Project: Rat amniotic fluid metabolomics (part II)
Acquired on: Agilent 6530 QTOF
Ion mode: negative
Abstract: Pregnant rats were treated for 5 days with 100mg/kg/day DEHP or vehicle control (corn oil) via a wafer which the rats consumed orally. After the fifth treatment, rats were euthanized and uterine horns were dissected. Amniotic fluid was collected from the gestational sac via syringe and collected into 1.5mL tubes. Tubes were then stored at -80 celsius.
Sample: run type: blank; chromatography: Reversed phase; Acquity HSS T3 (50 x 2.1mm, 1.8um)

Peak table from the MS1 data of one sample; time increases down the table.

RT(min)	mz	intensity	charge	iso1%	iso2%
23.89	764.504	6.9e3	1	46	48
23.89	904.489	3.2e3	1	42	29
23.89	910.505	2.9e3	1	46	-
23.89	972.477	2.8e3	1	45	25
23.89	860.482	1.4e3	1	75	-
23.90	218.955	1.9e3	-	-	-
23.90	445.367	1.7e3	-	-	-
23.91	159.948	2.4e3	-	-	-
23.91	978.495	1.5e3	1	58	-
23.91	848.546	7.1e3	1	56	17
23.91	136.894	3.8e3	-	-	-
23.91	248.964	2.5e3	-	-	-
23.91	138.895	2.3e3	-	-	-
23.91	362.944	1.9e3	1	31	-
23.91	693.486	1.9e3	-	-	-
23.91	148.930	1.7e3	-	-	-
23.91	579.460	1.7e3	-	-	-
23.92	759.567	7.9e3	1	54	20
23.92	134.887	3.4e3	-	-	-
23.92	481.333	2.8e3	-	-	-
23.92	227.201	2.4e3	-	-	-
23.92	391.288	2.1e3	-	-	-
23.92	419.353	1.7e3	1	40	-
23.92	827.556	1.7e3	-	-	-
23.92	483.332	1.5e3	1	36	-
23.93	428.187	2.4e3	-	-	-
23.93	203.972	1.9e3	-	-	-
23.93	171.138	1.6e3	-	-	-
23.93	421.408	1.6e3	-	-	-
23.93	160.842	1.5e3	-	-	-
23.93	162.839	1.5e3	-	-	-
23.93	556.446	1.4e3	-	-	-
23.94	255.233	8.8e3	1	21	-
23.94	207.924	1.5e3	-	-	-
23.94	170.871	1.4e3	-	-	-
23.95	619.289	5.1e3	-	-	-
23.95	242.943	4.3e3	-	-	-
23.95	173.958	3.5e3	-	-	-
23.95	182.900	1.4e3	-	-	-
23.96	892.533	5.1e3	1	54	20
23.96	814.519	3.6e3	-	-	-
23.96	132.869	2.7e3	-	-	-
23.96	595.290	2.6e3	1	35	-
23.96	954.502	2.1e3	1	63	29
23.96	960.519	1.4e3	1	69	-
23.96	559.473	1.0e4	1	38	7
23.96	231.931	2.3e3	-	-	-
23.96	686.421	2.1e3	1	57	27
23.96	391.354	1.7e3	-	-	-
23.96	762.533	1.5e3	-	-	-
23.97	868.530	6.2e3	1	42	-
23.97	491.359	5.9e3	1	46	22
23.97	790.518	4.1e3	1	48	-
23.97	930.502	2.1e3	1	52	-
23.97	115.956	1.8e3	-	-	-
23.98	883.536	3.0e3	1	51	-
23.98	805.528	2.6e3	1	50	53
23.98	945.509	2.5e3	1	62	26
23.99	877.524	6.8e3	1	55	15
23.99	770.578	4.3e3	1	53	-
23.99	704.516	1.9e3	1	57	-
23.99	820.566	1.7e3	1	50	-
23.99	729.530	1.4e3	-	-	-
24.00	833.511	4.2e3	1	66	24
24.02	687.542	2.6e3	1	53	-
24.03	786.509	2.6e3	1	50	-
24.04	736.492	4.2e3	-	-	-
24.05	661.395	2.7e3	1	48	-
24.06	892.532	4.9e3	1	53	-
24.06	703.516	3.2e3	-	-	-
24.06	874.561	2.9e3	1	58	24
24.06	712.493	2.8e3	1	54	16
24.06	746.576	2.2e3	-	-	-
24.06	620.294	1.7e3	-	-	-
24.06	501.272	1.6e3	-	-	-
24.06	827.552	1.6e3	-	-	-
24.06	353.342	7.7e3	1	25	-
24.06	705.536	1.6e3	1	34	-
24.06	526.297	1.6e3	-	-	-
24.06	954.502	1.5e3	1	68	-
24.07	600.520	2.9e3	1	37	-
24.08	762.509	9.3e3	1	45	18
24.08	812.545	6.9e3	1	55	-
24.08	868.532	4.4e3	1	48	17
24.08	792.524	1.7e3	-	-	-
24.08	930.505	1.5e3	1	49	-
24.08	555.439	1.4e3	-	-	-
24.09	840.533	4.4e3	1	50	-
24.09	598.505	2.7e3	-	-	-
24.09	311.169	1.8e3	1	32	-
24.09	936.511	1.7e3	1	70	-
24.09	148.929	1.6e3	-	-	-
24.09	803.552	1.5e3	-	-	-
24.10	559.473	7.7e3	1	51	15
24.10	918.547	6.0e3	1	52	20
24.10	558.464	4.9e3	-	-	-
24.10	173.958	4.3e3	-	-	-
24.10	134.869	2.5e3	-	-	-
24.10	218.953	2.2e3	-	-	-
24.11	512.282	2.9e3	1	37	-
24.11	856.533	2.1e3	-	-	-
24.11	487.257	2.0e3	-	-	-
24.11	778.518	1.7e3	1	46	67
24.11	468.254	1.4e3	-	-	-
24.11	362.944	1.4e3	-	-	-
24.11	407.313	3.1e3	1	27	-
24.11	391.288	2.7e3	1	22	-
24.11	326.188	2.1e3	-	-	-
24.11	758.578	1.7e3	1	59	-
24.12	132.939	1.7e3	-	-	-
24.13	816.534	9.0e3	1	54	54
24.13	685.528	2.9e3	1	47	-
24.13	391.354	2.1e3	-	-	-
24.13	962.536	2.0e3	1	58	-
24.14	956.518	3.9e3	1	56	18
24.14	744.498	1.8e3	-	-	-
24.15	606.510	2.1e3	1	42	-
24.15	884.523	1.7e3	-	-	-
24.16	592.306	1.6e3	1	32	-
24.16	582.278	1.4e3	1	46	44
24.16	841.568	8.9e3	1	49	15
24.16	763.550	8.3e3	1	45	38
24.16	903.540	3.4e3	1	53	24
24.16	859.529	1.8e3	1	62	33
24.17	433.332	2.3e3	1	30	-
24.17	611.524	2.0e3	-	-	-
24.17	909.555	1.9e3	-	-	-
24.17	971.527	1.4e3	1	71	-
24.18	538.298	3.4e3	-	-	-
24.18	513.275	1.6e3	1	39	50
24.18	494.272	1.6e3	-	-	-
24.19	283.264	3.0e3	1	23	-
24.19	688.488	2.0e3	1	43	-
24.19	620.294	1.6e3	-	-	-
24.20	557.458	6.6e3	-	-	-
24.20	255.232	4.6e3	1	17	-
24.20	159.947	2.8e3	-	-	-
24.20	912.512	2.7e3	1	49	-
24.20	115.956	2.0e3	-	-	-
24.20	134.891	2.0e3	-	-	-
24.20	98.939	1.9e3	-	-	-
24.20	428.187	1.7e3	-	-	-
24.20	163.898	1.7e3	-	-	-
24.20	119.909	1.6e3	-	-	-
24.20	148.933	1.5e3	-	-	-
24.20	684.410	1.4e3	1	57	-
24.21	844.532	9.3e3	1	49	-
24.21	906.506	3.2e3	1	50	-
24.21	768.518	3.0e3	1	48	-
24.21	767.521	3.0e3	-	-	-
24.21	231.931	2.8e3	-	-	-
24.21	838.559	2.7e3	1	57	-
24.21	134.865	2.4e3	-	-	-
24.21	974.491	1.9e3	1	56	34
24.21	681.528	1.9e3	1	47	19
24.21	834.510	1.6e3	-	-	-
24.21	817.561	3.6e3	1	55	-
24.22	173.957	4.5e3	-	-	-
24.22	379.268	3.3e3	1	26	12
24.22	814.560	3.2e3	1	60	-
24.22	739.540	3.0e3	1	39	47
24.22	379.356	2.6e3	1	32	-
24.22	203.972	1.9e3	-	-	-
24.23	986.535	1.7e3	-	-	-
24.23	908.516	1.5e3	-	-	-
24.24	581.446	2.8e3	-	-	-
24.24	732.498	2.0e3	1	62	-
24.24	920.551	2.0e3	-	-	-
24.26	830.499	4.0e3	1	50	-
24.26	936.506	2.7e3	1	56	25
24.26	770.514	4.5e3	1	54	21
24.26	980.518	3.9e3	1	52	25
24.27	132.868	2.6e3	-	-	-
24.27	808.547	1.5e3	-	-	-
24.28	761.582	9.8e3	-	-	-
24.28	799.596	1.7e3	-	-	-
24.30	894.548	8.9e3	1	52	16
24.30	956.518	2.7e3	1	51	16
24.31	696.498	2.5e3	1	54	22
24.31	912.504	2.4e3	1	74	-
24.31	708.498	2.6e3	1	47	-
24.31	248.967	1.8e3	-	-	-
24.31	886.439	1.8e3	-	-	-
24.31	806.498	1.8e3	1	66	-
24.33	561.487	2.7e3	1	38	10
24.39	772.589	2.2e3	-	-	-
24.40	572.481	2.9e3	1	44	-
24.41	876.577	4.6e3	1	60	-
24.41	888.505	2.8e3	1	67	33
24.42	870.548	8.7e3	1	49	14
24.43	663.411	1.5e3	-	-	-
24.43	353.342	1.4e3	-	-	-
24.44	173.927	8.6e3	-	-	-
24.44	734.513	3.4e3	-	-	-
24.44	932.519	2.5e3	1	50	24
24.44	776.531	2.0e3	1	47	32
24.45	159.948	2.3e3	-	-	-
24.45	938.525	2.1e3	1	55	30
24.46	842.548	7.3e3	1	53	49
24.46	920.564	6.8e3	1	50	19
24.46	832.517	2.3e3	-	-	-
24.46	864.574	1.4e3	-	-	-
24.46	164.927	1.4e3	-	-	-
24.46	217.952	8.7e3	-	-	-
24.46	129.936	7.9e3	-	-	-
24.46	982.532	2.0e3	1	70	-
24.46	242.944	1.9e3	-	-	-
24.47	788.975	4.3e3	-	-	-
24.48	790.558	7.4e3	-	-	-
24.49	242.942	1.8e3	-	-	-
24.49	115.956	1.6e3	-	-	-
24.51	173.929	8.0e3	-	-	-
24.51	134.866	2.7e3	-	-	-
24.51	836.580	2.0e3	1	38	-
24.51	558.302	1.8e3	-	-	-
24.51	596.294	1.8e3	1	48	36
24.51	545.295	2.2e3	1	46	-
24.51	835.566	2.0e3	-	-	-
24.53	606.324	4.6e3	1	34	-
24.53	958.534	3.4e3	1	53	-
24.54	519.406	8.3e3	1	29	-
24.54	557.449	3.6e3	1	30	-
24.54	379.269	3.6e3	1	31	-
24.54	914.518	3.2e3	-	-	-
24.54	221.947	2.9e3	-	-	-
24.54	115.920	1.9e3	-	-	-
24.54	509.378	1.7e3	1	44	-
24.54	429.373	1.7e3	-	-	-
24.55	808.514	6.4e3	1	44	-
24.55	687.545	6.2e3	1	47	-
24.55	894.446	5.7e3	1	44	-
24.55	598.498	5.3e3	1	45	37
24.55	119.036	4.8e3	-	-	-
24.55	98.939	4.3e3	-	-	-
24.55	542.291	4.1e3	1	57	21
24.55	562.297	3.3e3	1	45	-
24.55	531.274	3.3e3	1	38	20
24.55	461.361	3.2e3	1	37	-
24.55	530.274	3.1e3	-	-	-
24.55	864.577	2.9e3	1	57	-
24.55	528.274	2.8e3	-	-	-
24.55	888.463	2.7e3	1	52	59
24.55	311.169	2.5e3	-	-	-
24.55	351.252	2.4e3	-	-	-
24.55	293.178	2.4e3	-	-	-
24.55	672.498	1.9e3	1	42	-
24.55	691.535	1.8e3	1	58	-
24.55	377.271	1.7e3	-	-	-
24.55	794.561	1.7e3	1	48	-
24.55	507.360	1.7e3	-	-	-
24.55	479.285	1.6e3	-	-	-
24.56	146.925	9.0e3	-	-	-
24.56	485.273	8.5e3	-	-	-
24.56	255.232	7.7e3	1	20	-
24.56	192.928	7.5e3	-	-	-
24.56	778.547	7.4e3	1	45	18
24.56	486.279	6.1e3	1	40	-
24.56	102.934	5.6e3	-	-	-
24.56	714.510	5.1e3	-	-	-
24.56	507.273	4.9e3	1	32	-
24.56	619.290	4.6e3	1	40	-
24.56	663.412	4.5e3	1	37	45
24.56	931.724	4.3e3	1	68	32
24.56	323.220	3.9e3	1	19	-
24.56	403.163	3.7e3	1	24	41
24.56	148.930	3.6e3	-	-	-
24.56	386.237	3.5e3	1	30	-
24.56	661.399	3.3e3	1	38	-
24.56	194.924	3.2e3	-	-	-
24.56	762.523	3.0e3	1	61	-
24.56	788.534	2.9e3	-	-	-
24.56	110.976	2.8e3	-	-	-
24.56	715.524	2.7e3	1	39	-
24.56	607.458	2.6e3	-	-	-
24.56	495.316	2.5e3	1	31	-
24.56	190.929	2.1e3	-	-	-
24.56	939.727	2.1e3	1	65	30
24.56	659.385	2.1e3	1	39	-
24.56	710.515	2.1e3	1	54	-
24.56	179.056	1.9e3	-	-	-
24.56	566.290	1.9e3	-	-	-
24.56	281.248	1.8e3	-	-	-
24.56	889.708	1.6e3	1	47	-
24.56	393.373	7.8e3	1	25	-
24.56	792.543	6.4e3	1	28	-
24.56	283.264	5.8e3	1	23	-
24.56	657.474	5.2e3	-	-	-
24.56	738.511	5.0e3	1	48	-
24.56	541.306	3.1e3	-	-	-
24.56	391.288	2.6e3	-	-	-
24.56	789.547	2.4e3	-	-	-
24.56	431.193	2.2e3	1	33	40
24.56	351.249	2.2e3	-	-	-
24.56	595.290	2.1e3	-	-	-
24.56	881.524	1.8e3	1	61	-
24.57	833.521	6.2e3	-	-	-
24.57	760.532	2.1e3	1	64	-
24.57	912.462	1.8e3	1	66	-
24.59	596.525	3.7e3	1	44	-
24.59	518.290	3.5e3	-	-	-
24.59	915.525	2.0e3	-	-	-
24.59	529.279	1.6e3	-	-	-
24.60	800.542	2.1e3	1	57	-
24.61	132.939	4.0e3	-	-	-
24.61	574.496	2.3e3	1	44	42
24.61	504.266	1.9e3	1	37	-
24.61	552.272	1.6e3	1	50	-
24.61	878.587	4.8e3	1	55	-
24.61	327.185	2.3e3	-	-	-
24.61	512.281	1.8e3	-	-	-
24.61	142.929	1.5e3	-	-	-
24.62	326.187	6.3e3	-	-	-
24.62	633.473	2.5e3	1	48	-
24.62	136.892	1.5e3	-	-	-
24.63	134.865	3.0e3	-	-	-
24.63	118.925	1.8e3	-	-	-
24.64	840.571	1.0e4	1	58	31
24.64	851.626	1.5e3	-	-	-
24.66	159.947	2.9e3	-	-	-
24.66	824.622	1.5e3	-	-	-
24.66	846.548	5.5e3	1	47	-
24.66	766.517	5.5e3	1	42	-
24.66	768.534	3.3e3	1	48	41
24.67	583.459	2.8e3	-	-	-
24.67	573.430	2.2e3	-	-	-
24.67	115.956	2.2e3	-	-	-
24.67	916.527	1.5e3	-	-	-
24.68	173.929	8.2e3	-	-	-
24.68	449.360	1.5e3	1	34	-
24.69	242.943	2.7e3	-	-	-
24.69	132.868	2.6e3	-	-	-
24.70	174.956	9.7e3	1	8	-
24.70	381.373	6.4e3	1	26	-
24.70	884.562	3.6e3	1	59	28
24.70	596.526	3.2e3	1	47	-
24.70	806.551	2.7e3	1	56	45
24.70	163.898	2.1e3	-	-	-
24.70	119.909	2.1e3	-	-	-
24.70	248.964	1.8e3	-	-	-
24.70	946.541	1.7e3	1	59	45
24.71	173.956	4.6e3	-	-	-
24.71	922.574	4.2e3	1	57	22
24.71	844.561	2.8e3	1	51	-
24.71	231.931	2.3e3	-	-	-
24.71	203.972	2.0e3	-	-	-
24.71	164.927	1.9e3	-	-	-
24.71	428.186	1.8e3	1	26	-
24.71	904.572	1.7e3	-	-	-
24.71	171.945	1.5e3	-	-	-
24.71	362.946	1.4e3	1	39	-
24.72	880.571	4.6e3	1	55	17
24.73	942.539	1.9e3	1	52	-
24.74	791.569	2.3e3	-	-	-
24.74	869.598	1.7e3	-	-	-
24.75	584.525	2.0e3	-	-	-
24.76	862.586	2.4e3	1	56	-
24.76	896.464	2.2e3	1	56	-
24.77	780.554	1.6e3	1	47	20
24.79	700.528	7.5e3	1	48	13
24.79	775.549	7.1e3	-	-	-
24.80	683.489	7.8e3	1	54	13
24.80	788.581	7.1e3	1	50	-
24.80	134.866	1.8e3	-	-	-
24.80	515.286	1.7e3	1	40	46
24.80	808.578	1.5e3	-	-	-
24.81	367.358	5.9e3	1	30	-
24.81	890.521	3.6e3	1	49	28
24.81	633.474	2.5e3	-	-	-
24.81	435.344	1.9e3	1	24	-
24.82	798.546	3.7e3	1	53	-
24.84	760.528	7.7e3	1	49	25
24.84	934.532	3.9e3	1	52	-
24.84	824.579	1.6e3	1	54	-
24.86	649.461	4.1e3	1	45	46
24.86	777.606	2.0e3	-	-	-
24.86	802.572	2.0e3	1	56	-
24.87	829.592	2.2e3	-	-	-
24.87	248.966	1.7e3	-	-	-
24.88	609.474	8.2e3	1	41	10
24.88	827.628	6.1e3	-	-	-
24.88	163.897	1.7e3	-	-	-
24.89	946.579	6.2e3	1	66	21
24.89	868.563	5.1e3	1	53	53
24.89	599.446	4.3e3	1	39	38
24.89	906.586	2.5e3	1	73	26
24.89	964.538	1.7e3	1	62	-
24.89	171.943	1.5e3	-	-	-
24.89	818.548	1.4e3	1	58	-
24.91	164.927	1.8e3	-	-	-
24.92	173.956	5.2e3	-	-	-
24.92	842.593	4.4e3	1	43	-
24.92	134.866	2.2e3	-	-	-
24.92	231.931	2.2e3	-	-	-
24.92	134.891	1.6e3	-	-	-
24.92	362.947	1.4e3	-	-	-
24.92	203.971	1.8e3	-	-	-
24.93	814.597	6.6e3	1	45	-
24.93	726.545	4.3e3	1	42	13
24.93	820.567	3.6e3	-	-	-
24.94	984.549	2.5e3	1	56	20
